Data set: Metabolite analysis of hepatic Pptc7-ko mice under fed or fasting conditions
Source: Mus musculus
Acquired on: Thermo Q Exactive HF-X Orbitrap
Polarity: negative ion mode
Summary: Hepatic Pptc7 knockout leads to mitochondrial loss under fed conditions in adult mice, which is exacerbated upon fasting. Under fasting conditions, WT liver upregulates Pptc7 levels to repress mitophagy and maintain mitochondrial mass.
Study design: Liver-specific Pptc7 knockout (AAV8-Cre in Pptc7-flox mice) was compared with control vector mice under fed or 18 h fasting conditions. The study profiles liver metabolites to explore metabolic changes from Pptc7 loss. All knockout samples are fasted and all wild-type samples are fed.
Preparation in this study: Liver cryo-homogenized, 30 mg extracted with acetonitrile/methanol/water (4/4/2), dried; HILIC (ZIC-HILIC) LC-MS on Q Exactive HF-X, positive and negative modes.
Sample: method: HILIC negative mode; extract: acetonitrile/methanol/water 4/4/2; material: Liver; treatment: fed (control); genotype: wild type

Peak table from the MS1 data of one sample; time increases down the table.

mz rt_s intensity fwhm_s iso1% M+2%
411.029 709 7.2e5 3 44 -
172.809 709 7.0e5 7 - -
304.722 709 6.3e5 2 - -
352.006 709 6.1e5 6 33 -
325.045 710 5.3e6 3 34 -
316.059 710 4.9e6 3 26 -
633.127 710 1.5e6 4 28 -
272.089 710 1.3e6 4 13 -
430.006 710 1.1e6 2 38 -
678.059 710 8.9e5 3 51 -
677.060 710 8.8e5 3 72 -
235.973 710 8.3e5 6 - -
697.037 710 7.5e5 2 39 -
344.022 710 5.6e6 3 23 -
709.040 710 1.7e6 3 18 22
342.016 710 1.6e6 3 - -
822.989 710 1.3e6 3 29 39
671.084 710 1.2e6 4 24 -
336.036 710 8.8e5 3 - -
162.939 711 3.6e6 9 - -
132.066 711 9.9e5 3 - -
85.003 711 7.1e5 69 - -
116.024 712 1.3e6 303 - -
390.901 713 6.7e5 9 - -
368.911 714 1.8e6 12 - -
330.879 714 1.7e6 10 - -
157.120 714 3.3e6 6 8 15
156.953 714 3.1e6 8 - -
466.888 714 2.0e6 10 - -
406.868 714 1.6e6 9 - -
310.934 714 1.2e6 9 - -
292.924 714 1.0e6 12 - -
154.876 714 9.4e5 9 - -
132.945 714 9.2e5 11 - -
330.956 714 8.2e5 15 - -
602.821 714 8.0e5 9 20 55
506.888 714 7.9e5 8 20 44
428.878 714 7.8e5 14 22 -
526.833 714 7.5e5 8 - -
466.834 714 6.4e5 11 26 39
